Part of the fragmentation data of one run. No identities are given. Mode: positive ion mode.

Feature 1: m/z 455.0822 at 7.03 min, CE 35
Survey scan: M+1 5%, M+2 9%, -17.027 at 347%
MZ = [141.1631,314.3178,321.0222,326.1079,334.1193,357.9418,370.9664,437.3994,438.0259,446.9014];
rel_int = [5,5,9,5,11,4,3,100,37,7];

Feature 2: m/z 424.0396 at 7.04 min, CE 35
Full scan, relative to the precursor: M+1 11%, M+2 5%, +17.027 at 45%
MZ = [135.9280,252.8967,277.2636,344.2818,348.0969,367.3552,406.3268];
rel_int = [37,88,36,49,31,17,100];

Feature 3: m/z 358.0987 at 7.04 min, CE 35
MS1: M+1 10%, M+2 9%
MZ = [128.0804,129.1672,130.1674,132.0806,146.1212,195.9792,325.0579,339.3594,340.1591,341.0307];
rel_int = [3,1,3,3,3,100,13,2,5,1];

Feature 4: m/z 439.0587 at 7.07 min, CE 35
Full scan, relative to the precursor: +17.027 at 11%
MZ = [235.2809,275.1266,286.1730,293.1862,304.9153,319.1173,338.2529,395.0833,402.8973,421.1563];
rel_int = [21,57,48,32,43,56,21,32,19,100];

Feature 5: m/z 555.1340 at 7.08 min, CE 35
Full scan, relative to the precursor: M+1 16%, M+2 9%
MZ = [195.9772,312.3555,332.0022,340.0612,357.8442,437.5272,474.2419,474.9288,537.9970,539.5329];
rel_int = [17,6,6,4,100,18,30,17,5,6];

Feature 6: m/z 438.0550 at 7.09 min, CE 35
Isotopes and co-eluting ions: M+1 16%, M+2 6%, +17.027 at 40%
MZ = [196.0280,246.8746,265.2113,276.0527,293.1412,303.2745,304.0303,357.7403,358.3731,420.4574];
rel_int = [20,4,5,5,100,7,15,36,13,4];

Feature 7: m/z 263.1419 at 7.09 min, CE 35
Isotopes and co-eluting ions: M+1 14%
MZ = [118.1380,129.1655,146.0846,228.1458,245.0015];
rel_int = [100,2,66,1,2];

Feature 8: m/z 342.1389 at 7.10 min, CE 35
MZ = [118.1181,144.1696,180.0698,273.9544,309.9799,314.1485,323.3211,324.0750,325.1215,326.1896];
rel_int = [100,10,3,18,23,2,2,3,2,3];

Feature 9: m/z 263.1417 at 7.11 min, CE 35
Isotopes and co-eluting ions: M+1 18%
MZ = [118.1240,129.1462,146.1163,245.0771];
rel_int = [100,2,68,2];

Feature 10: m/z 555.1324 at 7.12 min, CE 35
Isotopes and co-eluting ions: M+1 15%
MZ = [196.0115,250.1438,356.6892,357.9216,392.8323,439.3503,458.3807,474.4441,531.2171,546.0823];
rel_int = [44,16,9,100,16,15,14,100,18,11];

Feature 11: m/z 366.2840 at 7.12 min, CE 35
MZ = [151.9414,173.2243,175.0348,219.1972,249.1783,277.8285,304.1318,322.0463,334.7473,348.1841];
rel_int = [1,5,2,4,100,2,3,1,2,4];

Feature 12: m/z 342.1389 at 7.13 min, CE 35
MZ = [144.1645,180.0242,213.1328,224.7387,274.1119,310.0076,314.3005,323.8879,325.1279,326.1147];
rel_int = [27,14,6,8,100,99,7,34,6,6];

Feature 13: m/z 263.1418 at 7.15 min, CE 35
MZ = [129.1368,146.1041,245.1225];
rel_int = [2,100,4];

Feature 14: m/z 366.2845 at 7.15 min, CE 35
MZ = [118.0326,173.0048,219.0995,237.1311,249.1077,276.0851,305.2377,306.0508,321.7323,348.4303];
rel_int = [2,6,3,2,100,1,1,4,4,3];

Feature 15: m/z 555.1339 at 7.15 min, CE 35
MZ = [357.9402,421.0787,437.9653,452.2565,464.8629,474.5154,488.0632,531.7121,536.9104,538.3931];
rel_int = [100,12,10,22,17,62,12,22,9,12];

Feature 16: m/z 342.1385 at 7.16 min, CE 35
MZ = [180.0080,213.0112,225.0596,274.1018,279.2165,297.3337,309.9865,323.6921,325.2932,326.1045];
rel_int = [6,4,3,72,4,3,100,8,9,3];

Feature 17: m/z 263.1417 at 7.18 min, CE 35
MZ = [118.1310,129.1587,146.1000,244.9565];
rel_int = [100,2,71,1];

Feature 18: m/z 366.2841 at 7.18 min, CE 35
MZ = [173.0943,203.0106,203.9483,248.9971,250.0041,291.2261,302.1420,306.0907,334.0807,352.0933];
rel_int = [7,6,3,100,3,3,3,5,3,4];

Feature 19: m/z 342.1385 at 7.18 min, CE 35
MZ = [118.0983,144.1240,213.1055,267.1405,274.0989,277.7667,309.9871,313.9810,324.0852];
rel_int = [100,9,2,1,35,1,39,1,7];

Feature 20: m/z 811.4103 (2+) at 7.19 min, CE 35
MZ = [666.0436,680.1497,681.1007,722.6732,736.6481,737.4859,788.1533,794.1031,1164.4994,1165.5355];
rel_int = [16,51,10,15,100,26,22,8,16,14];

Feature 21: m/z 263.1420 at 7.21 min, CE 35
MZ = [118.1349,129.0769,146.0497,245.0924,246.1413];
rel_int = [100,2,68,3,1];

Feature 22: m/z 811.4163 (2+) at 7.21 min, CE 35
MZ = [666.1993,679.8336,680.5364,722.7733,736.6870,737.5385,788.5257,1164.5461,1165.5371,1222.5911];
rel_int = [11,20,40,10,100,15,15,12,12,6];

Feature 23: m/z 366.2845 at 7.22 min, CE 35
MZ = [173.0484,185.1118,203.0616,204.1614,219.1936,237.2348,249.0389,276.0407,306.2183,348.1021];
rel_int = [7,3,4,2,2,3,100,2,1,5];

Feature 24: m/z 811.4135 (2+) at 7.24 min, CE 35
MZ = [665.9053,666.5170,679.7973,680.4896,722.6661,736.5627,737.4708,788.1404,1164.5160,1165.5620];
rel_int = [9,7,25,30,13,100,15,20,16,10];

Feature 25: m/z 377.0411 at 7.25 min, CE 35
MZ = [307.9938,308.9721];
rel_int = [34,100];

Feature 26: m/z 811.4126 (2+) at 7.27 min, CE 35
MZ = [666.4919,680.1226,681.0341,722.6560,736.6085,737.4626,788.1597,793.3450,1164.4813,1165.5078];
rel_int = [9,44,9,11,100,19,16,9,14,12];

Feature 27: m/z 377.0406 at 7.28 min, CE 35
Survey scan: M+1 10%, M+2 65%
MZ = [308.0022,309.0045];
rel_int = [30,100];

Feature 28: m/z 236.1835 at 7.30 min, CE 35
MZ = [86.1138,166.1025];
rel_int = [100,1];

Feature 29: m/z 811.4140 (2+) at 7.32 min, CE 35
MZ = [666.2776,680.1920,680.9777,722.7003,736.6901,737.4946,788.4261,793.5822,1164.5951,1165.5751];
rel_int = [14,46,14,11,100,22,22,10,11,15];

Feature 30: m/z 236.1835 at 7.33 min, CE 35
MZ = [106.1363,163.9327,166.2051,175.9907,179.1030,190.2053,194.2253,207.9488,218.1672];
rel_int = [4,14,9,26,74,100,15,44,98];

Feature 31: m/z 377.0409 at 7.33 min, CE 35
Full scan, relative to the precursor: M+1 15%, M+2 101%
MZ = [307.9773,308.9723];
rel_int = [30,100];

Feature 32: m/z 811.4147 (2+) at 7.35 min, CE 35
MZ = [666.5257,680.3851,722.6948,736.6807,737.5178,788.5485,793.5728,1164.4974,1165.5247,1221.5424];
rel_int = [11,58,13,100,28,16,8,14,13,6];

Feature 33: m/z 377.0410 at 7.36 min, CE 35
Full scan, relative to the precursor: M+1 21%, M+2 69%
MZ = [307.9918,309.0025];
rel_int = [28,100];

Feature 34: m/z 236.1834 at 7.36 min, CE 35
MZ = [159.1561,166.1408,179.1702,180.0770,186.8445,190.1129,208.1948,218.1223,219.1741,222.1650];
rel_int = [68,64,24,100,17,16,24,100,11,14];

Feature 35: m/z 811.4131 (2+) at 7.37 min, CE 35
MZ = [665.8494,666.5930,680.0297,681.0518,723.0693,736.6068,737.4846,788.1288,1164.5331,1165.5347];
rel_int = [9,8,49,11,11,100,23,22,14,11];

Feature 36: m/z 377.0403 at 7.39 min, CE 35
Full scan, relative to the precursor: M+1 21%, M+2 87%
MZ = [307.9653,308.9913];
rel_int = [31,100];

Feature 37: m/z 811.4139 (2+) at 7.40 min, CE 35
MZ = [666.4310,680.1591,680.9882,722.7464,736.7491,737.4661,788.2491,793.6906,1164.4895,1165.5293];
rel_int = [16,53,14,12,100,33,19,9,9,16];

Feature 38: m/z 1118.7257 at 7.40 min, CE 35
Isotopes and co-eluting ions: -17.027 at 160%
MZ = [1050.2150,1060.7450];
rel_int = [100,99];

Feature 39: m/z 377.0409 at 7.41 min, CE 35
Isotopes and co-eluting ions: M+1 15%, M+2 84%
MZ = [307.9744,308.9863];
rel_int = [31,100];

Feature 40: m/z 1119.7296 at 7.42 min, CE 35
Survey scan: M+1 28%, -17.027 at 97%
MZ = [716.6818,859.5859,909.9929,989.2673,1038.3246,1059.8853,1086.8871];
rel_int = [78,29,31,100,30,19,65];

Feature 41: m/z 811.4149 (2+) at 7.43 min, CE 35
MZ = [666.4969,680.0974,680.9872,722.6601,736.2931,736.9728,788.2141,793.2585,1164.5914,1165.5732];
rel_int = [8,58,11,12,41,100,21,8,16,15];

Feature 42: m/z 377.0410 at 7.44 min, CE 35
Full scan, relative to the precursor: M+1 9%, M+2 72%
MZ = [308.0141,309.0115];
rel_int = [27,100];

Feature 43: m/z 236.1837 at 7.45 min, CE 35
MZ = [151.0468,159.1708,166.1903,175.9435,179.0785,180.1439,191.8863,203.9160,217.9178,218.7489];
rel_int = [16,30,22,25,15,92,17,11,100,20];

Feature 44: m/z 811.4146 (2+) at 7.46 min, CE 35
MZ = [666.2574,680.1369,681.0004,723.1123,736.6838,737.4561,788.2350,793.6116,1164.5615,1165.5433];
rel_int = [11,52,12,12,100,29,23,10,14,15];

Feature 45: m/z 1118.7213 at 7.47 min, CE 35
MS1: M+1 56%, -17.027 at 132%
MZ = [762.4230];
rel_int = [100];

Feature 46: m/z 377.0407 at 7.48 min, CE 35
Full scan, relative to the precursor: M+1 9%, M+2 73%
MZ = [308.0437,308.9926];
rel_int = [30,100];

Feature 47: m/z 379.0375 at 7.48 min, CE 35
MZ = [310.0010,310.9894];
rel_int = [30,100];

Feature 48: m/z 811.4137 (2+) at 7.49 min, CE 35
MZ = [666.1959,680.3379,722.6816,736.7113,737.4847,788.3165,793.3032,1066.5408,1164.5490,1165.6030];
rel_int = [13,65,13,100,35,22,7,8,11,14];

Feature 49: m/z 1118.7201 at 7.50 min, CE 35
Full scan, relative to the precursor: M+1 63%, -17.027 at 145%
MZ = [1091.4794];
rel_int = [100];

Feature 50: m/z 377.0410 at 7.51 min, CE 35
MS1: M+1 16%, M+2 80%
MZ = [308.0082,308.9730];
rel_int = [30,100];

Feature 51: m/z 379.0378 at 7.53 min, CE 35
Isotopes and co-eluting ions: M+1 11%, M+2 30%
MZ = [310.0486,310.9485];
rel_int = [42,100];

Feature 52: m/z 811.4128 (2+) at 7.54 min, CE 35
MZ = [666.2137,679.8803,680.5202,736.4279,737.0927,788.4497,793.6025,1164.5298,1165.5566,1222.5996];
rel_int = [16,19,35,34,100,24,10,9,17,9];

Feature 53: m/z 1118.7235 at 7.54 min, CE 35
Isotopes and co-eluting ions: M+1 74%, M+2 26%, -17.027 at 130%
MZ = [891.0649];
rel_int = [100];

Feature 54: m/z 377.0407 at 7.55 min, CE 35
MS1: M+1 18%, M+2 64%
MZ = [307.9372,308.9552];
rel_int = [30,100];

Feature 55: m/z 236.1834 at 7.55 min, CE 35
MZ = [159.0595,166.1008,176.1394,179.1977,180.1397,190.0746,191.1784,218.0261,218.9211,221.0482];
rel_int = [26,84,28,39,50,26,28,100,38,21];

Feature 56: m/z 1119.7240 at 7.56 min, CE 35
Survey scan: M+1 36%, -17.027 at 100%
MZ = [1087.5261,1091.9196];
rel_int = [100,96];

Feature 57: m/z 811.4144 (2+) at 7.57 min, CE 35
MZ = [666.1580,679.8940,680.5330,723.0190,736.7312,737.4764,788.2687,793.7216,1164.4835,1165.5754];
rel_int = [12,18,44,15,100,33,21,16,10,18];

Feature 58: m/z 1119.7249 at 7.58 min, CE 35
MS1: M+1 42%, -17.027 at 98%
MZ = [971.3827,1069.9231,1087.2756];
rel_int = [20,29,100];

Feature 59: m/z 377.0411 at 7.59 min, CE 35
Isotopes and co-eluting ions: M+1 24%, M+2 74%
MZ = [307.9773,308.9364];
rel_int = [29,100];

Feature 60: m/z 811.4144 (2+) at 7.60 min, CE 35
MZ = [666.1816,680.1957,680.9716,723.1137,736.7318,737.5485,788.2448,794.0214,1164.5358,1165.5676];
rel_int = [10,45,12,9,100,20,16,6,11,14];

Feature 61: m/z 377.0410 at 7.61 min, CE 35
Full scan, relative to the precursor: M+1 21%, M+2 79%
MZ = [308.0061,309.0057];
rel_int = [30,100];

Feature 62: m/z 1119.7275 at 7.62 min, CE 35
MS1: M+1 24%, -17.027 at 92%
MZ = [1083.2109,1087.6477];
rel_int = [19,100];

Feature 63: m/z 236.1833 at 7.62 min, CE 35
MZ = [100.9089,151.0962,159.0884,167.9615,179.1903,189.9046,194.9800,200.1340,219.0334,221.1989];
rel_int = [11,22,100,8,9,12,33,16,7,17];

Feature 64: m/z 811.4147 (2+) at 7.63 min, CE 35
MZ = [666.2693,680.1893,680.9710,722.7582,736.3524,736.9841,788.3517,793.5770,1165.5837,1222.6130];
rel_int = [13,44,14,13,15,100,17,13,13,10];

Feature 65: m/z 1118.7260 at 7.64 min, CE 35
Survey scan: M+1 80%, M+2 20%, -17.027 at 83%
MZ = [795.3009];
rel_int = [100];

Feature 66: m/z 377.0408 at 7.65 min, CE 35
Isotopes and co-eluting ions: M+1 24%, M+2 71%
MZ = [308.0072,308.9653];
rel_int = [32,100];

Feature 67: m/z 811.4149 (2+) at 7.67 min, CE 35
MZ = [666.1057,679.7399,680.4677,722.7282,736.6500,737.4374,788.1913,793.5583,1164.5319,1165.5312];
rel_int = [16,18,37,16,100,36,22,10,14,13];

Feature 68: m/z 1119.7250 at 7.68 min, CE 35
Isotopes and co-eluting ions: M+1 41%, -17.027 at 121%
MZ = [962.6696,1087.1274,1091.4873];
rel_int = [100,74,27];

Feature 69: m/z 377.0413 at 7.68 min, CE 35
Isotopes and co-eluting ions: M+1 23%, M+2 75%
MZ = [307.9785,308.9678];
rel_int = [30,100];

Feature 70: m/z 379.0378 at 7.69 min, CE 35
MZ = [310.0598,310.9418];
rel_int = [42,100];

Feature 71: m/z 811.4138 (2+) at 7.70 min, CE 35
MZ = [666.1110,680.0680,680.9286,722.6706,736.6053,737.4434,788.0966,1065.4640,1164.5173,1165.4904];
rel_int = [12,46,11,14,100,19,19,7,14,12];

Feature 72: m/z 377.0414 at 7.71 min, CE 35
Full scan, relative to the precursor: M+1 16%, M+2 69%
MZ = [308.0319,308.9833];
rel_int = [36,100];

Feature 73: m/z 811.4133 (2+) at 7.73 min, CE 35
MZ = [666.1804,679.8341,680.4451,722.7314,736.7423,737.5079,788.5143,793.5178,1164.5490,1165.5449];
rel_int = [9,16,40,10,100,20,18,8,13,15];

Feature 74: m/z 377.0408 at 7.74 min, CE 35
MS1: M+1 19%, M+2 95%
MZ = [308.1141,309.0287];
rel_int = [38,100];

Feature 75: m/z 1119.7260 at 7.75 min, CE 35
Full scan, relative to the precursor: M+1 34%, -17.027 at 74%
MZ = [634.1891,828.7682,1052.4985];
rel_int = [85,12,100];

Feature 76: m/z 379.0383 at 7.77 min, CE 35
MZ = [309.9786,310.9659];
rel_int = [31,100];

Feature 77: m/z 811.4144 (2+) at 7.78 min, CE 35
MZ = [666.4648,679.7811,680.4885,723.1946,736.6475,737.4528,788.1364,794.0405,1164.5502,1165.5559];
rel_int = [10,18,41,11,100,21,17,7,14,15];

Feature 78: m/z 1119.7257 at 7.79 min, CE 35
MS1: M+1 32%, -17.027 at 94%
MZ = [607.9247,763.7170,778.2946,887.6901,911.7335,963.5646,1008.3860,1022.4456,1092.5144];
rel_int = [18,61,24,65,24,99,68,100,34];

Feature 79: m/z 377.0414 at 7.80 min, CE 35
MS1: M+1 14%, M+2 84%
MZ = [307.9926,308.9807];
rel_int = [29,100];

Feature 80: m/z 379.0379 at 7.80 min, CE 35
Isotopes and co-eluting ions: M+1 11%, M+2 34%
MZ = [310.0005,311.0814];
rel_int = [34,100];

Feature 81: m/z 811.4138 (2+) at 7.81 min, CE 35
MZ = [666.2363,679.7821,680.4842,722.6891,736.6833,737.4764,788.2353,1066.4744,1164.5198,1165.5867];
rel_int = [19,16,43,14,100,27,23,8,12,15];

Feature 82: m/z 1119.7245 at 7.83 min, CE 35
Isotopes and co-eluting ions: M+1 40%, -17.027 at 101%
MZ = [675.9535,860.5754,889.2533];
rel_int = [100,87,87];

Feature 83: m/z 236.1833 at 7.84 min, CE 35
MZ = [124.1244,159.2021,180.1827,190.0598,192.2261,193.9769,206.0908,218.0582,218.9963,227.1760];
rel_int = [8,82,87,22,24,10,9,100,47,14];

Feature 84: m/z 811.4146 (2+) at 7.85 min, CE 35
MZ = [666.5242,679.8111,680.5363,722.7236,736.3010,736.9979,788.1231,801.8351,1164.5070,1165.5160];
rel_int = [15,35,55,20,72,100,25,10,22,20];

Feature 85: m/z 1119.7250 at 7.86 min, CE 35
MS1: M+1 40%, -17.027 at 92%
MZ = [379.2843,799.3641,878.6771,1057.3386,1091.3698];
rel_int = [100,61,36,82,51];

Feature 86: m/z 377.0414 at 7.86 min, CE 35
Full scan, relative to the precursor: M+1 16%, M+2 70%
MZ = [307.9212,308.9619];
rel_int = [31,100];

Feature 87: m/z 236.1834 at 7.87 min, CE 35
MZ = [149.0097,151.0980,159.0398,162.9500,166.2074,175.8481,180.1003,192.0285,211.1360,218.2119];
rel_int = [13,8,33,8,100,20,92,19,14,38];

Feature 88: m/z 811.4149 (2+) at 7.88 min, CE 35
MZ = [666.1705,680.1733,680.9894,722.7894,736.7073,737.5067,788.3495,794.0274,1164.5548,1165.5896];
rel_int = [11,49,12,17,100,31,26,7,12,16];

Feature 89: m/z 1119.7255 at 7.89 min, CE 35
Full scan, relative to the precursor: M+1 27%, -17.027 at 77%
MZ = [1059.2764];
rel_int = [100];

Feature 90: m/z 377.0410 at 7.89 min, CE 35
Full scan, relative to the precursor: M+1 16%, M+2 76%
MZ = [307.9652,308.9628];
rel_int = [30,100];

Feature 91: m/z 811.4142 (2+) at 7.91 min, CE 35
MZ = [680.0943,680.9799,722.6708,736.5933,737.4238,788.1435,793.7034,1065.4773,1164.4989,1165.5674];
rel_int = [48,8,12,100,17,17,10,7,14,12];

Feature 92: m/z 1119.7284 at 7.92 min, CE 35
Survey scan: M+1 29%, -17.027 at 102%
MZ = [553.9787,1091.7036];
rel_int = [100,67];

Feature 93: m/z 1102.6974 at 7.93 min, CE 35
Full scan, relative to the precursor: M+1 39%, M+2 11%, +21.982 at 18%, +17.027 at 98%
MZ = [485.2444,486.2064,647.3073,648.3817,665.2667,666.3270,971.5094,1043.8613,1044.5332,1084.6719];
rel_int = [15,27,18,28,80,100,12,12,17,46];

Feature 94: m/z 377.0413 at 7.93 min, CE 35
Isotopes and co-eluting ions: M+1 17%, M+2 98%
MZ = [308.1110,309.0219];
rel_int = [42,100];

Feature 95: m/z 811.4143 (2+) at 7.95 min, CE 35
MZ = [666.1630,680.1699,722.7714,728.0582,736.7352,737.4550,788.4971,793.8116,1066.5645,1165.5225];
rel_int = [13,47,16,9,100,29,29,11,10,16];

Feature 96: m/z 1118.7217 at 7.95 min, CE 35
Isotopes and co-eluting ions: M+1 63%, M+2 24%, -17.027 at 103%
MZ = [622.2726,662.1907,890.8129];
rel_int = [100,55,43];

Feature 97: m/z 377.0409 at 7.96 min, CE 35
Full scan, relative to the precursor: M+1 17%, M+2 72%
MZ = [308.1539,309.0076];
rel_int = [42,100];

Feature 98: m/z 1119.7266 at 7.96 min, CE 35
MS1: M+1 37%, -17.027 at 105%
MZ = [576.0297,972.0085,1101.5659];
rel_int = [68,27,100];

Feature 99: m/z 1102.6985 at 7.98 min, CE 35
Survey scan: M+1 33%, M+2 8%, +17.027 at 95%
MZ = [485.2625,486.2483,607.3114,647.2811,648.3940,665.2708,666.2618,892.4054,1044.3746,1084.5476];
rel_int = [19,20,10,30,27,84,100,13,28,33];

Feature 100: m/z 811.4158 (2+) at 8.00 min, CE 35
MZ = [666.1662,680.2075,680.9956,722.7187,736.7338,737.5009,788.3088,789.1055,1164.5378,1165.5730];
rel_int = [16,51,16,12,100,35,17,12,13,21];

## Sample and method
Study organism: Brassica oleracea var. capitata
Instrument: LTQ-FT (Thermo Fisher Scientific)
Sample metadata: cultivar: K7-705; tissue: leaf; organism: Brassica oleracea var. capitata
Data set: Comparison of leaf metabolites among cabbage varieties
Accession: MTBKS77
